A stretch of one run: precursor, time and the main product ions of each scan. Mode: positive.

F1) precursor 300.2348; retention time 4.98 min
159.066 <245>  160.073 <24>
168.083 <17>  172.075 <182>
173.082 <17>  174.077 <9>
175.062 <8>  184.075 <212>
185.082 <92>  186.087 <55>
198.091 <25>  214.112 <10>
298.217 <542>  300.233 <1000>

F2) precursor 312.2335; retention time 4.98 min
145.049 <113>  146.055 <115>
159.068 <941>  172.075 <1000>
173.081 <208>  174.052 <209>
175.060 <773>  184.075 <300>
186.086 <180>  188.070 <276>
189.079 <250>  198.092 <181>
216.101 <120>  310.219 <469>

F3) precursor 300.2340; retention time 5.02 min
146.058 <16>  159.068 <259>
160.073 <46>  168.082 <27>
169.085 <11>  172.075 <199>
173.080 <53>  184.075 <306>
185.081 <132>  186.090 <63>
198.085 <30>  199.093 <10>
298.216 <612>  300.233 <1000>

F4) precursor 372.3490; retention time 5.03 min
93.070 <102>  172.073 <92>
183.097 <67>  245.056 <78>
273.191 <67>  283.264 <622>
284.271 <131>  285.259 <117>
310.322 <78>  324.324 <1000>
325.217 <78>  325.324 <572>
369.404 <170>  370.390 <78>

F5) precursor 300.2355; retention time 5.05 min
159.067 <203>  160.072 <29>
168.080 <12>  172.076 <137>
173.081 <34>  184.077 <110>
185.083 <75>  186.090 <35>
187.093 <8>  198.088 <20>
214.121 <7>  242.151 <6>
298.217 <342>  300.233 <1000>

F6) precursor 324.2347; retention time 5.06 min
159.069 <364>  160.069 <234>
172.075 <601>  183.072 <167>
184.074 <410>  185.082 <315>
187.104 <113>  191.039 <121>
198.085 <315>  199.102 <127>
210.106 <113>  228.136 <129>
256.166 <102>  324.234 <1000>

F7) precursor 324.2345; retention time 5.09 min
159.067 <151>  160.080 <36>
168.083 <58>  172.076 <583>
173.080 <119>  183.067 <64>
184.076 <312>  185.085 <161>
186.089 <192>  196.192 <33>
198.091 <534>  199.098 <103>
240.132 <59>  324.235 <1000>

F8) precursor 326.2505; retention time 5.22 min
159.068 <245>  160.072 <91>
172.076 <426>  173.083 <103>
174.082 <35>  183.067 <50>
184.076 <196>  185.083 <93>
186.091 <91>  198.092 <242>
199.097 <43>  210.087 <28>
324.233 <467>  326.248 <1000>

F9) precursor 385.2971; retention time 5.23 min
81.069 <81>  106.070 <76>
109.104 <60>  153.132 <94>
160.809 <60>  217.039 <62>
267.282 <107>  288.206 <78>
297.278 <102>  315.192 <96>
324.324 <1000>  325.329 <305>
382.000 <60>  382.347 <55>

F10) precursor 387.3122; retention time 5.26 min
85.065 <75>  95.085 <52>
107.090 <60>  135.114 <245>
163.153 <46>  179.194 <58>
209.066 <48>  241.111 <46>
261.004 <52>  286.175 <39>
288.195 <70>  324.325 <1000>
325.326 <160>  385.296 <48>

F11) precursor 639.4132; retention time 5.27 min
142.055 <107>  169.084 <90>
183.106 <87>  215.090 <76>
258.139 <82>  334.211 <76>
335.109 <107>  340.192 <85>
345.195 <104>  347.247 <93>
380.171 <121>  407.220 <76>
624.453 <104>  639.406 <1000>

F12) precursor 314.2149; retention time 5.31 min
112.993 <119>  167.043 <125>
175.065 <203>  176.076 <156>
186.056 <125>  188.073 <244>
189.077 <136>  198.090 <129>
209.090 <146>  227.092 <136>
245.107 <166>  272.160 <159>
312.229 <244>  314.216 <1000>

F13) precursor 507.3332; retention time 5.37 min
83.090 <59>  101.062 <57>
109.104 <49>  112.107 <78>
125.133 <74>  135.116 <288>
146.063 <51>  153.124 <1000>
154.134 <106>  171.135 <252>
236.158 <55>  297.235 <53>
416.442 <51>  507.331 <812>

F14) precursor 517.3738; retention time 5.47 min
90.979 <66>  153.128 <55>
168.149 <74>  171.138 <47>
181.162 <42>  260.170 <42>
317.096 <61>  321.172 <74>
331.663 <57>  368.332 <40>
386.285 <44>  517.372 <1000>

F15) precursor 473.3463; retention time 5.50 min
133.085 <111>  243.045 <58>
269.109 <55>  274.215 <44>
312.302 <108>  363.176 <49>
419.336 <49>  439.211 <89>
470.169 <46>  471.331 <46>
473.345 <1000>

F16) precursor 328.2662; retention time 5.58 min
110.983 <55>  117.855 <57>
159.064 <131>  161.079 <59>
172.073 <146>  184.071 <184>
185.083 <74>  186.085 <74>
187.092 <65>  189.079 <48>
228.098 <42>  271.115 <68>
326.247 <306>  328.263 <1000>

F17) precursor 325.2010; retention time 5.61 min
85.030 <148>  146.989 <107>
159.066 <262>  172.069 <207>
184.075 <1000>  185.008 <232>
185.084 <151>  186.088 <129>
187.226 <89>  198.089 <103>
221.105 <118>  235.082 <96>
255.116 <100>  307.152 <144>

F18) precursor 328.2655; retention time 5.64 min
144.083 <30>  159.068 <142>
172.075 <173>  173.078 <29>
184.077 <150>  185.077 <135>
186.090 <57>  217.044 <35>
238.121 <28>  263.119 <29>
270.176 <28>  271.133 <32>
326.248 <455>  328.264 <1000>

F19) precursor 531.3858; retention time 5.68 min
81.069 <56>  95.085 <109>
135.118 <161>  137.137 <93>
153.126 <439>  155.119 <82>
161.129 <120>  163.151 <208>
171.138 <89>  179.134 <78>
181.159 <192>  197.167 <64>
199.169 <111>  531.388 <1000>

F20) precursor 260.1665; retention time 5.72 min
146.064 <179>  149.138 <254>
155.073 <172>  175.060 <1000>
176.068 <239>  185.043 <187>
186.059 <396>  187.052 <142>
188.076 <806>  189.080 <149>
202.084 <231>  244.170 <157>
258.149 <209>

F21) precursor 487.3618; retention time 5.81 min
46.025 <101>  155.089 <98>
192.177 <101>  251.131 <55>
383.384 <69>  487.360 <1000>

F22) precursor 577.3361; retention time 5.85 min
104.996 <53>  149.013 <60>
159.019 <68>  243.135 <70>
261.148 <206>  290.798 <65>
293.183 <53>  304.310 <60>
338.219 <88>  379.172 <1000>
380.174 <259>  407.204 <387>
408.217 <98>  575.430 <70>

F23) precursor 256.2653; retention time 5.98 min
88.078 <61>  92.058 <82>
111.118 <71>  146.041 <61>
158.152 <66>  170.156 <76>
172.165 <108>  188.064 <50>
231.092 <53>  256.264 <1000>

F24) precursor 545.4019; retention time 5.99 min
167.142 <72>  198.090 <69>
260.171 <93>  275.176 <69>
276.161 <65>  288.206 <72>
326.265 <125>  358.129 <78>
388.129 <93>  501.254 <84>
509.335 <81>  545.405 <1000>

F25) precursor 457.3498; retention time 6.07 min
211.126 <77>  223.091 <92>
257.187 <62>  331.211 <77>
349.174 <50>  413.262 <52>
454.870 <74>  455.414 <72>
457.348 <1000>

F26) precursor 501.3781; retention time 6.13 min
119.954 <74>  139.039 <92>
185.129 <82>  221.171 <66>
281.289 <55>  283.056 <61>
287.156 <100>  301.182 <61>
332.162 <63>  340.321 <71>
366.035 <63>  386.159 <69>
499.812 <82>  501.373 <1000>

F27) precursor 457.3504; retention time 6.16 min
208.780 <113>  292.212 <86>
378.072 <76>  417.275 <59>
427.295 <51>  444.301 <57>
455.441 <89>  457.349 <1000>

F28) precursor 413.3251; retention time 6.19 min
93.063 <77>  95.091 <111>
119.083 <68>  226.253 <74>
346.249 <65>  366.442 <90>
378.432 <74>  396.418 <46>
410.247 <102>  410.364 <115>
411.359 <87>  413.320 <1000>

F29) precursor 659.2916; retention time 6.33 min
103.039 <52>  266.242 <76>
335.220 <37>  347.248 <59>
391.162 <61>  517.177 <43>
657.388 <41>  659.289 <1000>

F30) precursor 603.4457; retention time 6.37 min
104.996 <110>  218.112 <101>
347.188 <81>  352.195 <75>
407.210 <107>  513.371 <55>
525.195 <81>  527.213 <64>
603.439 <1000>

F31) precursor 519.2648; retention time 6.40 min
221.115 <58>  248.124 <67>
251.045 <41>  251.141 <57>
261.231 <46>  266.137 <48>
307.103 <71>  356.249 <48>
364.185 <44>  402.295 <51>
419.251 <39>  516.398 <196>
517.393 <49>  519.259 <1000>

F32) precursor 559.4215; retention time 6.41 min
181.152 <70>  199.168 <94>
226.119 <104>  228.204 <81>
252.152 <70>  255.218 <73>
270.176 <78>  276.160 <86>
296.192 <70>  301.212 <1000>
302.214 <447>  483.391 <84>
519.268 <365>  559.419 <938>

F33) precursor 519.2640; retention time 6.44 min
107.043 <41>  109.124 <34>
142.952 <42>  144.083 <54>
244.149 <47>  260.170 <30>
261.168 <39>  286.174 <32>
344.177 <35>  363.175 <32>
515.385 <31>  516.381 <135>
517.384 <75>  519.258 <1000>

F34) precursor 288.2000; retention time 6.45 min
104.044 <77>  117.060 <59>
147.070 <57>  172.081 <54>
175.063 <289>  186.055 <217>
187.051 <69>  188.075 <128>
201.073 <64>  245.176 <74>
272.194 <62>  273.197 <156>
286.181 <474>  288.203 <1000>

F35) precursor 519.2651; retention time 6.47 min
195.113 <48>  216.091 <46>
230.114 <55>  233.150 <44>
243.134 <44>  248.129 <48>
251.049 <44>  272.153 <41>
278.123 <48>  282.166 <48>
363.163 <115>  475.268 <55>
516.371 <67>  519.259 <1000>

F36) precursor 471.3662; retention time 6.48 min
122.100 <72>  142.937 <117>
172.106 <79>  250.101 <137>
251.039 <107>  289.158 <79>
302.167 <82>  305.701 <110>
362.184 <134>  363.151 <72>
394.369 <86>  454.312 <86>
469.346 <117>  471.359 <1000>

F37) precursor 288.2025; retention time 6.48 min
112.087 <171>  130.057 <132>
145.094 <145>  146.056 <382>
147.062 <136>  175.061 <649>
176.072 <132>  186.055 <333>
188.069 <206>  199.147 <180>
203.090 <167>  216.138 <153>
272.195 <171>  286.178 <1000>

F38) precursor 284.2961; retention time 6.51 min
67.043 <90>  102.084 <72>
119.083 <77>  121.095 <169>
130.065 <90>  146.056 <87>
147.113 <77>  175.061 <285>
186.053 <502>  188.076 <185>
202.089 <69>  216.106 <85>
228.223 <79>  284.297 <1000>

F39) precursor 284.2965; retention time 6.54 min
81.068 <333>  92.046 <323>
102.090 <430>  119.090 <387>
146.056 <419>  153.118 <333>
175.068 <419>  180.108 <419>
183.062 <538>  186.047 <1000>
197.077 <419>  200.068 <667>
226.101 <839>  227.097 <570>

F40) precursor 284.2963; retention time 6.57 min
92.046 <38>  107.083 <48>
121.099 <48>  122.107 <43>
147.076 <42>  149.130 <44>
172.165 <68>  181.084 <38>
184.073 <38>  186.055 <179>
226.095 <153>  227.099 <69>
282.156 <155>  284.294 <1000>

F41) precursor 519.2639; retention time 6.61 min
139.070 <74>  157.080 <53>
206.026 <53>  241.250 <47>
245.126 <49>  267.157 <70>
284.302 <70>  287.092 <55>
296.115 <53>  309.144 <49>
315.226 <55>  364.161 <114>
516.298 <61>  519.259 <1000>

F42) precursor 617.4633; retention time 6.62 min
211.089 <59>  249.165 <53>
286.196 <91>  299.184 <56>
310.306 <83>  370.133 <61>
385.221 <67>  397.261 <56>
405.305 <70>  425.243 <83>
497.275 <115>  519.240 <70>
557.386 <78>  617.462 <1000>

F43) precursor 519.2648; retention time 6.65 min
83.084 <660>  170.105 <620>
251.141 <440>  361.259 <520>
363.173 <1000>  479.264 <340>
517.323 <360>

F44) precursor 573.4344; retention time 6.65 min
91.076 <72>  97.075 <94>
172.116 <86>  173.069 <89>
185.156 <86>  288.184 <64>
475.282 <61>  570.358 <36>
573.432 <1000>

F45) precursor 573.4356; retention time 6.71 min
161.132 <73>  286.185 <44>
289.202 <44>  302.212 <73>
315.225 <44>  317.220 <51>
355.190 <55>  532.434 <66>
534.053 <57>  570.463 <64>
573.428 <1000>

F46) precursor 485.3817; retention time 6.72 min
135.114 <129>  142.937 <93>
211.086 <114>  250.878 <89>
302.256 <100>  365.183 <75>
372.355 <100>  385.220 <121>
424.244 <82>  485.377 <1000>

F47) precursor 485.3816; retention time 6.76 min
125.047 <51>  211.089 <51>
275.133 <39>  385.232 <117>
400.201 <41>  441.403 <37>
446.265 <32>  448.341 <47>
483.351 <24>  485.380 <1000>

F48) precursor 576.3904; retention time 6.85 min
89.062 <104>  201.044 <82>
212.091 <86>  286.180 <132>
288.181 <93>  301.217 <89>
318.188 <136>  457.308 <96>
510.185 <96>  533.400 <68>
535.382 <68>  573.515 <114>
574.584 <86>  576.390 <1000>

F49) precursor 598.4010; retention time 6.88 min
199.141 <69>  216.927 <54>
219.091 <77>  221.030 <57>
226.948 <87>  260.171 <123>
270.187 <59>  305.134 <57>
356.045 <116>  362.909 <80>
497.280 <103>  558.425 <62>
596.285 <152>  598.401 <1000>

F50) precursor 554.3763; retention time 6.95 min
147.113 <78>  156.130 <87>
161.123 <110>  183.071 <81>
227.198 <78>  258.148 <134>
272.167 <90>  302.200 <105>
313.270 <84>  355.118 <76>
512.387 <84>  540.375 <76>
551.364 <108>  554.375 <1000>

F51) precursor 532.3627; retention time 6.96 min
161.107 <67>  195.104 <56>
216.091 <79>  225.151 <60>
257.074 <45>  294.942 <64>
302.211 <56>  329.241 <105>
417.222 <88>  447.476 <51>
471.370 <49>  492.669 <81>
529.268 <79>  532.361 <1000>

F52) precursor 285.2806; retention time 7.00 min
146.062 <216>  147.067 <222>
171.071 <182>  172.073 <159>
174.049 <403>  175.065 <648>
186.055 <1000>  187.062 <227>
188.069 <136>  189.075 <312>
198.084 <199>  200.071 <318>
201.074 <136>  214.082 <273>

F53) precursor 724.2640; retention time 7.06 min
377.049 <52>  399.074 <64>
415.098 <64>  433.124 <66>
627.166 <59>  667.198 <139>
668.207 <54>  669.196 <60>
683.232 <1000>  684.235 <280>
685.233 <378>  686.225 <67>
721.359 <55>  722.372 <52>

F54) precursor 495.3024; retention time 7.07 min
90.973 <57>  102.122 <40>
149.972 <47>  243.055 <51>
295.173 <44>  326.219 <40>
397.185 <36>  451.308 <74>
454.273 <42>  456.313 <51>
492.934 <30>  493.346 <40>
495.302 <1000>

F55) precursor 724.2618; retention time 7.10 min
279.116 <55>  359.045 <47>
377.058 <53>  399.077 <54>
413.260 <70>  415.118 <103>
627.155 <84>  667.209 <193>
669.189 <65>  683.234 <1000>
684.237 <358>  685.232 <306>
686.230 <147>  722.368 <57>

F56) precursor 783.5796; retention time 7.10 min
161.106 <17>  301.143 <72>
302.143 <11>  391.279 <114>
392.292 <27>  393.299 <1000>
394.302 <167>  395.308 <21>
413.266 <678>  414.269 <140>
415.265 <14>  431.272 <14>
589.051 <12>

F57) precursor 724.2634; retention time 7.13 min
335.027 <53>  359.047 <67>
383.311 <49>  387.331 <48>
391.288 <65>  433.122 <54>
549.196 <47>  611.142 <45>
667.194 <117>  669.198 <56>
683.233 <1000>  684.236 <301>
685.235 <350>  686.228 <124>

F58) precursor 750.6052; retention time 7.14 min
190.010 <27>  260.166 <101>
290.179 <27>  301.142 <126>
343.244 <29>  360.328 <54>
409.297 <34>  410.313 <36>
413.267 <1000>  414.265 <168>
415.285 <83>  709.382 <75>
710.390 <59>  711.381 <57>

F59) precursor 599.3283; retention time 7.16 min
260.165 <152>  261.167 <47>
262.183 <9>  270.187 <6>
345.231 <6>  395.244 <6>
413.263 <5>  523.531 <6>
569.583 <5>  599.328 <1000>

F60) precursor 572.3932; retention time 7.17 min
115.117 <93>  220.138 <108>
230.105 <149>  243.115 <102>
248.130 <260>  266.142 <331>
286.180 <149>  288.199 <155>
371.152 <93>  400.250 <152>
460.267 <201>  533.319 <99>
569.408 <124>  572.392 <1000>

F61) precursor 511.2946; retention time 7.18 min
175.054 <68>  205.040 <53>
211.090 <53>  240.241 <83>
300.288 <71>  305.090 <55>
330.331 <68>  337.225 <83>
441.311 <81>  470.280 <58>
492.459 <101>  507.294 <76>
508.296 <128>  511.292 <1000>

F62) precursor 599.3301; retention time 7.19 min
235.053 <5>  260.164 <20>
339.934 <6>  428.245 <5>
596.515 <5>  599.327 <1000>

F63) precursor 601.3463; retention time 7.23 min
260.163 <10>  309.114 <6>
564.619 <5>  599.325 <122>
601.345 <1000>

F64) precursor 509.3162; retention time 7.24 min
112.108 <74>  334.293 <98>
337.166 <71>  371.275 <71>
433.274 <71>  435.319 <78>
438.237 <84>  439.345 <78>
457.199 <101>  465.317 <145>
467.351 <98>  483.350 <105>
485.356 <78>  509.317 <1000>

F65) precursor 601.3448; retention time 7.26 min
90.973 <36>  176.059 <31>
217.086 <38>  232.898 <28>
260.171 <29>  261.159 <29>
286.110 <31>  328.170 <85>
464.245 <29>  505.285 <83>
506.278 <32>  563.453 <46>
599.323 <284>  601.342 <1000>

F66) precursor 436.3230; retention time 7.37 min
135.114 <294>  195.896 <353>
226.952 <294>  245.145 <397>
245.215 <397>  251.018 <485>
380.257 <1000>  420.273 <544>
421.288 <956>  433.323 <353>

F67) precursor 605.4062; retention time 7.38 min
113.923 <138>  179.070 <269>
207.064 <289>  225.072 <653>
329.099 <106>  390.843 <100>
433.250 <198>  434.259 <109>
493.272 <364>  494.267 <158>
545.371 <321>  602.423 <146>
603.426 <123>  605.404 <1000>

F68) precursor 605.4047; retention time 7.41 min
133.062 <117>  189.044 <141>
207.061 <351>  225.072 <1000>
337.103 <117>  393.161 <246>
433.253 <225>  449.224 <132>
489.307 <147>  490.307 <147>
493.271 <177>  505.284 <207>
545.376 <285>  602.440 <258>

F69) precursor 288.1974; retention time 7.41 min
146.066 <91>  147.060 <102>
148.073 <71>  164.057 <85>
175.059 <1000>  176.069 <88>
186.056 <335>  188.069 <302>
189.074 <151>  198.080 <88>
199.068 <74>  200.071 <82>
202.088 <104>  286.180 <613>

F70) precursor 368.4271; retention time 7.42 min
196.209 <300>  284.297 <1000>
285.301 <367>  324.320 <300>
325.320 <211>  365.328 <400>

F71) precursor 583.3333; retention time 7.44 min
90.979 <128>  125.112 <78>
226.954 <118>  255.231 <146>
283.259 <94>  287.182 <100>
441.222 <96>  442.222 <138>
447.370 <78>  497.279 <556>
498.282 <284>  539.328 <304>
581.485 <92>  583.333 <1000>

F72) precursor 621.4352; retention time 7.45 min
81.063 <41>  144.995 <64>
211.108 <57>  258.170 <46>
283.266 <58>  349.234 <43>
369.031 <45>  449.233 <62>
521.258 <43>  555.432 <60>
583.331 <299>  584.347 <62>
619.604 <45>  621.435 <1000>

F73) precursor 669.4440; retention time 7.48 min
173.078 <147>  226.081 <77>
226.947 <111>  252.091 <92>
258.139 <75>  260.161 <196>
283.265 <628>  284.265 <237>
311.295 <1000>  312.297 <425>
313.305 <85>  632.442 <70>
667.545 <242>  669.446 <829>

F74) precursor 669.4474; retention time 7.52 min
138.093 <79>  217.094 <145>
260.162 <318>  270.178 <71>
283.264 <871>  284.268 <263>
298.917 <93>  311.292 <1000>
312.302 <307>  329.240 <90>
626.010 <96>  666.498 <77>
667.559 <269>  669.441 <312>

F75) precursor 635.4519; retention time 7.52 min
90.975 <335>  103.084 <191>
158.963 <507>  217.094 <197>
226.952 <1000>  253.214 <191>
283.254 <303>  292.189 <210>
321.193 <191>  330.745 <395>
497.262 <237>  502.006 <237>
510.295 <191>  633.457 <303>

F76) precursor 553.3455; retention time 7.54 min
260.165 <43>  298.345 <75>
441.211 <110>  442.234 <79>
483.529 <40>  497.275 <1000>
498.281 <263>  499.274 <41>
522.464 <40>  535.039 <40>
550.363 <38>  550.624 <727>
551.451 <37>  551.630 <254>

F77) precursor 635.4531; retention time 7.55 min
144.136 <58>  226.951 <97>
239.954 <36>  260.159 <53>
311.292 <109>  332.882 <47>
385.933 <50>  509.298 <47>
515.436 <35>  593.450 <41>
632.632 <36>  633.552 <45>
633.835 <45>  635.448 <1000>

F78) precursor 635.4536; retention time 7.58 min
122.100 <32>  123.102 <23>
226.947 <29>  278.155 <28>
283.276 <53>  295.183 <24>
311.299 <114>  352.361 <27>
424.927 <37>  509.304 <66>
510.325 <35>  631.399 <27>
633.494 <29>  635.445 <1000>

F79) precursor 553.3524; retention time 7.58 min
287.200 <55>  298.345 <314>
299.337 <66>  305.155 <59>
336.779 <72>  343.137 <55>
441.207 <99>  442.230 <57>
464.257 <78>  497.275 <136>
510.413 <64>  550.628 <1000>
551.457 <64>  551.631 <587>

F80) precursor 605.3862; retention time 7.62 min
242.935 <47>  489.195 <49>
498.293 <57>  537.390 <1000>
538.393 <347>  539.396 <231>
540.376 <51>  540.925 <39>
543.191 <31>  560.575 <31>
563.300 <57>  563.430 <78>

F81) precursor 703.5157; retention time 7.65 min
158.962 <71>  169.143 <66>
226.955 <243>  231.190 <94>
349.140 <83>  362.924 <66>
367.185 <61>  479.251 <163>
591.385 <333>  592.380 <80>
669.489 <76>  700.315 <64>
701.436 <66>  703.515 <1000>

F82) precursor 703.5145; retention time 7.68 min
217.096 <83>  226.948 <216>
260.166 <83>  322.167 <116>
479.260 <144>  589.307 <102>
590.294 <141>  591.388 <116>
608.657 <152>  645.371 <244>
646.361 <91>  670.459 <116>
701.442 <194>  703.510 <1000>

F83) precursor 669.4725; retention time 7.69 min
71.084 <85>  136.109 <76>
260.158 <151>  283.263 <470>
284.272 <133>  311.295 <1000>
312.299 <536>  334.269 <88>
537.389 <146>  572.872 <112>
594.975 <91>  608.421 <158>
667.525 <106>  669.472 <291>

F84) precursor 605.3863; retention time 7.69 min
123.046 <96>  158.963 <60>
161.108 <60>  283.260 <87>
309.290 <74>  311.300 <109>
444.274 <98>  473.353 <66>
537.393 <1000>  538.392 <210>
539.296 <74>  565.436 <90>
602.438 <74>  603.514 <66>

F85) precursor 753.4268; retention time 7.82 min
88.114 <69>  90.093 <48>
385.084 <55>  433.141 <49>
497.281 <51>  517.685 <44>
659.793 <51>  669.221 <49>
675.621 <42>  685.438 <1000>
686.440 <375>  687.442 <141>
703.444 <51>  726.451 <53>

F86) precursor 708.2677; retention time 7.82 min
317.026 <145>  343.052 <107>
383.081 <115>  463.069 <115>
551.319 <120>  596.138 <105>
607.396 <122>  612.171 <135>
651.204 <170>  653.217 <120>
667.237 <1000>  668.240 <320>
669.236 <438>  670.229 <198>

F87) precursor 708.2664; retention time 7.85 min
279.124 <146>  315.029 <146>
337.166 <150>  383.107 <138>
399.163 <112>  445.027 <138>
608.398 <115>  612.174 <127>
652.207 <177>  667.239 <1000>
668.242 <558>  669.230 <446>
671.219 <138>  687.467 <115>

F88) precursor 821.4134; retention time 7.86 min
75.930 <53>  157.088 <60>
158.099 <138>  161.108 <161>
490.833 <92>  685.438 <1000>
686.441 <99>  687.441 <92>

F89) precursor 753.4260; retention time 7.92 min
88.110 <74>  94.068 <59>
286.174 <46>  685.434 <1000>
686.441 <410>  687.432 <152>
688.461 <69>  690.811 <61>
701.490 <78>  703.450 <46>
704.444 <43>

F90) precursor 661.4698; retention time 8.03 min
189.053 <108>  207.067 <102>
225.076 <225>  226.078 <192>
260.150 <93>  377.184 <147>
378.196 <150>  434.268 <105>
489.463 <93>  549.340 <144>
601.449 <150>  602.441 <111>
619.444 <99>  661.463 <1000>

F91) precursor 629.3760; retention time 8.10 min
153.086 <31>  203.135 <31>
230.916 <35>  232.926 <38>
287.166 <43>  294.154 <40>
305.132 <34>  371.125 <44>
396.262 <34>  407.346 <51>
539.500 <39>  585.402 <31>
627.539 <49>  629.370 <1000>

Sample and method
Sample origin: Pseudomonas aeruginosa
MS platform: microTOF LC
Genotype: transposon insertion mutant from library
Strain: PA14
Extract: ethyl acetate/methanol
Title: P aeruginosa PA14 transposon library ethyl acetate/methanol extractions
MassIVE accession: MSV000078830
